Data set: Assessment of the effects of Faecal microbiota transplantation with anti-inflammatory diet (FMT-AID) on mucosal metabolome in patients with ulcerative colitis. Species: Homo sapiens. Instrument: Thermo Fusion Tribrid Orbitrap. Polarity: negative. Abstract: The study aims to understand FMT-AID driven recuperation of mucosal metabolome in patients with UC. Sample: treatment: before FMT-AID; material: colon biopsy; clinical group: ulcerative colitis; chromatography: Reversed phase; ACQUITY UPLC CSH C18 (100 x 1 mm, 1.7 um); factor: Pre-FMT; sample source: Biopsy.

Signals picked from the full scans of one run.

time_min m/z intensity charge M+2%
2.60 194.9058 3.0e4 - -
2.60 372.2257 2.9e4 - -
2.60 243.9317 2.8e4 - -
2.60 275.8454 2.7e4 - -
2.60 216.0336 2.1e4 - -
2.60 213.8798 1.7e4 - -
2.60 335.8570 1.6e4 - -
2.62 192.9288 8.5e4 - -
2.62 143.9326 7.8e4 - -
2.62 305.9319 4.4e4 - -
2.62 277.9369 3.5e4 - -
2.62 263.8526 3.2e4 - -
2.62 142.9248 2.7e4 - -
2.62 157.8628 2.1e4 - -
2.62 148.9187 1.7e4 - -
2.62 263.0710 1.6e4 - -
2.65 173.9261 2.0e5 - -
2.65 132.9233 1.3e5 - -
2.65 261.8512 7.3e4 - -
2.65 391.0165 5.4e4 - -
2.65 194.9243 3.0e4 - -
2.65 250.9788 2.9e4 - -
2.65 205.9327 2.9e4 - -
2.65 130.9364 1.9e4 - -
2.65 102.9335 1.6e4 - -
2.68 241.8921 6.9e4 - -
2.68 134.8659 2.1e4 - -
2.68 174.9263 2.1e4 - -
2.68 157.8720 2.1e4 - -
2.68 142.9362 2.0e4 - -
2.71 383.1148 3.6e4 - -
2.71 264.1373 3.5e4 - -
2.71 260.9165 3.0e4 - -
2.71 325.0331 1.7e4 - -
2.71 187.8733 1.7e4 - -
2.74 197.8079 1.8e5 - -
2.74 195.8108 1.5e5 - -
2.74 163.8973 1.1e5 - -
2.74 119.9074 8.8e4 - -
2.74 199.8049 7.5e4 - -
2.74 223.8489 2.6e4 - -
2.74 179.9093 2.3e4 - -
2.74 229.8818 1.7e4 - -
2.74 131.9155 1.6e4 - -
2.77 197.0316 1.8e5 - -
2.77 330.1311 6.0e4 - -
2.77 121.9045 2.5e4 - -
2.77 309.8567 2.5e4 - -
2.77 309.1095 2.3e4 - -
2.83 134.8647 3.5e4 - -
2.83 315.8337 2.6e4 - -
2.83 133.0505 2.0e4 - -
2.83 96.9613 2.0e4 - -
2.83 311.8337 1.9e4 - -
2.83 136.8630 1.8e4 - -
2.86 185.8750 3.3e4 - -
2.86 612.1492 2.5e4 - -
2.86 157.8721 2.1e4 - -
2.89 202.9649 2.0e4 - -
2.91 171.0274 1.6e5 - -
2.91 185.9625 1.3e5 - -
2.91 105.0192 1.1e5 - -
2.91 247.9626 6.2e4 - -
2.91 227.9049 3.2e4 - -
2.91 160.9985 2.5e4 - -
2.91 229.9019 2.4e4 - -
2.91 188.0175 2.0e4 - -
2.91 232.9980 1.9e4 - -
2.91 421.9462 1.7e4 - -
2.94 611.1456 1.2e5 - -
2.94 405.1826 6.6e4 - -
2.94 472.1667 4.3e4 - -
2.94 222.9894 2.0e4 - -
2.94 297.9452 1.7e4 - -
2.97 99.9257 1.1e5 - -
2.97 325.8625 2.6e4 - -
2.97 122.8940 2.6e4 - -
3.00 161.0454 1.4e5 - -
3.00 303.0837 7.0e4 - -
3.00 157.8722 3.2e4 - -
3.00 117.9189 3.1e4 - -
3.00 146.9612 2.8e4 - -
3.00 236.9266 2.2e4 - -
3.00 440.1559 2.2e4 - -
3.03 132.8677 6.7e4 - -
3.03 199.0723 2.6e4 - -
3.03 125.0355 2.2e4 - -
3.03 285.0731 2.1e4 - -
3.06 219.9312 2.5e4 - -
3.06 257.0781 2.5e4 - -
3.06 160.9760 1.8e4 - -
3.09 164.9569 1.2e5 - -
3.09 196.8852 8.7e4 - -
3.09 296.9996 4.3e4 - -
3.09 356.8311 2.3e4 - -
3.09 633.1277 2.2e4 - -
3.09 424.8187 2.0e4 - -
3.09 232.0040 1.8e4 - -
3.09 187.8887 1.7e4 - -
3.12 98.9558 5.4e4 - -
